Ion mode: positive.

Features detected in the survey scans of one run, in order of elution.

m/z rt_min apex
597.580 16.87 6.1e1
472.360 16.87 5.5e1
484.468 16.87 5.3e1
745.541 16.87 5.1e1
428.395 16.87 3.6e1
547.455 16.88 1.1e2
467.406 16.88 9.4e1
596.469 16.88 9.4e1
423.338 16.88 8.5e1
690.655 16.88 5.1e1
433.328 16.88 5.1e1
556.554 16.88 4.7e1
416.291 16.88 3.8e1
557.070 16.88 3.6e1
358.247 16.88 3.4e1
702.514 16.89 1.3e2
507.440 16.89 1.1e2
463.372 16.89 9.5e1
624.606 16.89 9.4e1
479.402 16.89 9.0e1
402.276 16.89 5.4e1
759.564 16.89 3.4e1
519.428 16.90 1.1e2
525.476 16.90 1.0e2
517.413 16.90 9.4e1
501.374 16.90 7.8e1
661.470 16.90 6.3e1
665.637 16.90 5.5e1
707.464 16.90 5.2e1
355.282 16.90 5.0e1
784.608 16.90 4.7e1
509.454 16.90 1.1e2
493.416 16.90 1.1e2
575.500 16.90 9.6e1
649.586 16.90 8.3e1
462.382 16.90 7.3e1
697.555 16.90 6.3e1
397.320 16.90 6.2e1
738.609 16.90 5.4e1
644.562 16.91 1.2e2
676.623 16.91 1.1e2
530.425 16.91 1.1e2
613.501 16.91 1.0e2
459.327 16.91 9.9e1
437.356 16.91 7.9e1
489.314 16.91 7.8e1
429.294 16.91 7.0e1
570.568 16.91 5.0e1
630.444 16.91 4.6e1
434.360 16.91 4.6e1
625.604 16.91 4.4e1
662.611 16.92 1.1e2
486.379 16.92 6.3e1
612.150 16.92 6.3e1
559.452 16.93 1.1e2
726.582 16.93 9.7e1
367.293 16.93 6.0e1
215.118 16.93 4.4e1
322.282 16.93 4.2e1
772.198 16.93 4.0e1
690.637 16.94 9.3e1
669.548 16.94 6.6e1
848.550 16.94 5.7e1
789.419 16.95 9.9e1
760.179 16.95 9.5e1
747.527 16.95 8.2e1
439.369 16.95 7.8e1
808.513 16.95 5.2e1
349.275 16.95 4.1e1
743.399 16.96 1.1e2
703.372 16.96 8.1e1
786.431 16.96 5.6e1
714.640 16.96 4.6e1
457.325 16.96 4.5e1
610.581 16.96 1.2e2
589.514 16.96 1.0e2
647.570 16.96 1.0e2
498.473 16.96 8.3e1
728.590 16.96 8.2e1
717.511 16.96 5.0e1
426.378 16.96 4.9e1
830.619 16.96 3.9e1
646.589 16.97 1.3e2
644.572 16.97 1.3e2
466.408 16.97 1.2e2
674.620 16.97 1.1e2
625.492 16.97 8.4e1
672.607 16.97 8.3e1
617.446 16.97 6.2e1
805.409 16.97 5.0e1
674.607 16.98 1.2e2
597.570 16.98 6.9e1
659.602 16.98 4.5e1
716.191 16.98 4.5e1
741.609 16.98 3.8e1
703.176 16.99 1.3e2
464.392 16.99 9.8e1
462.380 16.99 6.7e1
484.472 16.99 4.9e1
406.318 17.00 1.2e2
